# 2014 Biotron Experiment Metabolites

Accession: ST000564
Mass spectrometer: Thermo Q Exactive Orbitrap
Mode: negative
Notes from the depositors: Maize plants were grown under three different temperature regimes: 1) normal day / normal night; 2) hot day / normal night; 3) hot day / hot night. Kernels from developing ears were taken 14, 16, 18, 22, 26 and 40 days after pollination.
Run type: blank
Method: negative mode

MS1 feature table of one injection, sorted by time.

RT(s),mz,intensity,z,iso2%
54,194.924,1.6e5,-,-
54,285.908,1.1e5,-,-
54,206.973,1.0e5,-,-
54,371.900,9.6e4,-,-
54,145.924,8.5e4,-,-
54,239.903,7.6e4,-,-
54,136.892,6.3e4,-,-
54,352.853,5.7e4,-,-
54,127.870,5.1e4,-,-
54,375.843,5.0e4,-,-
54,154.947,3.8e4,-,-
54,117.019,3.7e4,-,-
54,190.888,3.5e4,-,-
54,439.888,3.1e4,-,-
54,315.863,2.6e4,-,-
54,129.019,2.4e4,-,-
54,104.929,2.4e4,-,-
54,150.916,2.2e4,-,-
54,128.928,2.0e4,-,-
54,82.971,1.8e4,-,-
54,311.851,1.7e4,-,-
54,200.940,1.7e4,-,-
54,488.828,1.7e4,-,-
54,225.897,1.9e5,-,-
54,119.907,1.4e5,-,-
54,307.855,1.2e5,-,-
54,127.015,1.2e5,-,-
54,233.931,1.1e5,-,-
54,196.941,1.0e5,-,-
54,125.873,9.9e4,-,-
54,197.902,8.8e4,-,-
54,146.961,8.7e4,-,-
54,98.024,7.8e4,-,-
54,165.894,7.3e4,-,-
54,227.894,6.4e4,-,-
54,187.873,4.5e4,-,-
54,135.902,4.0e4,-,-
54,199.899,3.5e4,-,-
54,353.896,3.4e4,-,-
54,219.862,3.1e4,-,-
54,433.872,2.5e4,-,-
54,188.888,2.4e4,-,-
54,175.942,2.4e4,-,-
54,103.920,2.1e4,-,-
54,324.881,2.1e4,-,-
54,275.879,2.0e4,-,-
54,229.874,1.9e4,-,-
54,213.873,1.7e4,-,-
54,75.008,1.7e5,-,-
54,217.865,1.5e5,-,-
54,241.892,6.7e4,-,-
54,199.936,6.1e4,-,-
54,205.936,6.0e4,-,-
54,290.854,5.8e4,-,-
54,209.833,5.6e4,-,-
54,322.887,4.0e4,-,-
54,309.879,3.5e4,-,-
54,159.894,3.4e4,-,-
54,189.870,3.3e4,-,-
54,152.925,3.3e4,-,-
54,197.808,2.9e4,-,-
54,297.900,2.9e4,-,-
54,155.866,2.6e4,-,-
54,377.844,2.4e4,-,-
54,176.952,2.4e4,-,-
54,187.889,2.2e4,-,-
54,184.890,2.1e4,-,-
54,199.805,2.1e4,-,-
54,87.925,2.0e4,-,-
54,340.854,1.8e4,-,-
54,305.860,1.6e4,-,-
54,209.935,1.6e4,-,-
55,134.895,1.6e5,-,-
55,365.884,6.0e4,-,-
55,221.947,6.0e4,-,-
55,102.933,4.1e4,-,-
55,153.868,3.8e4,-,-
55,338.859,3.7e4,-,-
55,161.850,3.3e4,-,-
55,195.811,2.6e4,-,-
55,164.897,2.1e4,-,-
55,154.924,1.7e4,-,-
55,392.780,1.7e4,-,-
55,121.905,5.1e4,-,-
55,163.847,3.3e4,-,-
55,291.883,2.9e4,-,-
55,359.870,2.6e4,-,-
55,307.890,1.9e4,-,-
55,180.899,1.9e5,-,-
55,358.841,4.2e4,-,-
55,330.899,3.8e4,-,-
55,309.856,3.8e4,-,-
55,135.895,2.5e4,-,-
55,137.024,1.9e4,-,-
55,212.911,1.7e4,-,-
55,165.937,1.6e4,-,-
56,261.851,9.7e4,-,-
56,268.868,4.8e4,-,-
56,329.838,4.2e4,1,-
56,372.902,3.4e4,-,-
56,182.900,3.0e4,-,-
56,154.996,2.5e4,-,-
56,116.915,1.8e4,-,-
56,101.975,1.6e4,-,-
56,129.936,1.6e5,-,-
56,257.913,4.6e4,-,-
56,185.916,4.0e4,-,-
56,160.893,3.3e4,-,-
56,397.825,2.9e4,-,-
56,345.901,2.2e4,-,-
56,189.889,1.8e4,-,-
56,216.928,1.6e4,-,-
56,218.854,4.2e4,-,-
56,136.894,3.7e4,-,-
57,174.887,7.3e4,-,-
57,174.926,5.9e4,-,-
57,147.947,3.8e4,-,-
57,300.902,2.7e4,-,-
57,170.944,2.4e4,-,-
57,178.904,1.8e4,-,-
57,102.957,1.7e5,-,-
57,238.892,1.2e5,-,-
57,246.886,1.0e5,-,-
57,252.903,7.7e4,-,-
57,256.846,6.4e4,-,-
57,130.944,4.7e4,-,-
57,306.918,4.2e4,-,-
57,236.887,3.9e4,-,-
57,286.841,2.1e4,-,-
57,162.908,2.0e4,-,-
57,202.961,2.0e4,-,-
57,98.939,1.9e4,-,-
57,196.894,9.7e4,-,-
57,328.903,8.3e4,-,-
57,216.853,8.3e4,1,-
57,248.887,4.0e4,-,-
57,396.892,3.8e4,-,-
57,316.874,3.1e4,-,-
57,314.874,3.0e4,-,-
57,198.895,2.8e4,-,-
57,247.923,2.8e4,-,-
57,171.932,2.6e4,-,-
57,138.907,2.6e4,-,-
57,384.862,2.4e4,-,-
57,316.896,2.3e4,-,-
57,130.936,2.3e4,-,-
57,440.889,2.1e4,-,-
57,458.861,1.9e4,-,-
57,294.830,1.9e4,-,-
57,368.889,1.9e4,-,-
57,302.895,1.8e4,-,-
57,85.946,1.7e4,-,-
57,199.851,1.7e4,-,-
58,118.927,1.5e5,-,-
58,260.916,1.1e5,-,-
58,142.996,9.0e4,-,-
58,101.933,4.4e4,-,-
58,260.873,2.7e4,-,-
58,204.966,2.6e4,-,-
58,176.884,2.5e4,-,-
58,257.846,2.0e4,-,-
58,234.912,1.9e4,-,-
58,157.931,1.9e4,-,-
58,266.848,1.9e4,-,-
58,156.925,1.7e4,-,-
58,220.849,1.6e4,-,-
58,150.983,3.5e4,-,-
58,124.983,3.3e4,-,-
58,390.874,2.8e4,-,-
58,266.882,1.8e4,-,-
58,352.828,1.8e4,-,-
58,354.828,1.8e4,-,-
58,126.979,8.9e4,-,-
58,158.893,2.2e4,-,-
59,181.932,5.6e4,-,-
59,173.007,5.1e4,-,-
59,375.877,2.4e4,-,-
59,186.939,1.8e4,-,-
59,274.886,3.1e4,-,-
59,452.922,2.3e4,-,-
59,198.862,1.6e4,-,-
59,140.986,1.6e4,-,-
59,342.872,2.8e4,-,-
59,322.913,2.7e4,-,-
59,402.898,2.4e4,-,-
60,426.828,2.4e4,-,-
60,436.878,1.6e4,-,-
60,310.864,2.0e4,-,-
61,400.856,1.7e4,-,-
61,174.934,6.3e4,-,-
61,208.935,1.8e4,-,-
61,396.880,1.7e4,-,-
61,194.967,2.1e4,-,-
61,200.940,1.7e4,-,-
61,524.847,1.7e4,-,-
62,264.881,5.1e4,-,-
62,170.944,2.0e4,-,-
62,162.893,5.2e4,-,-
62,135.030,3.4e4,-,-
62,272.890,2.4e4,-,-
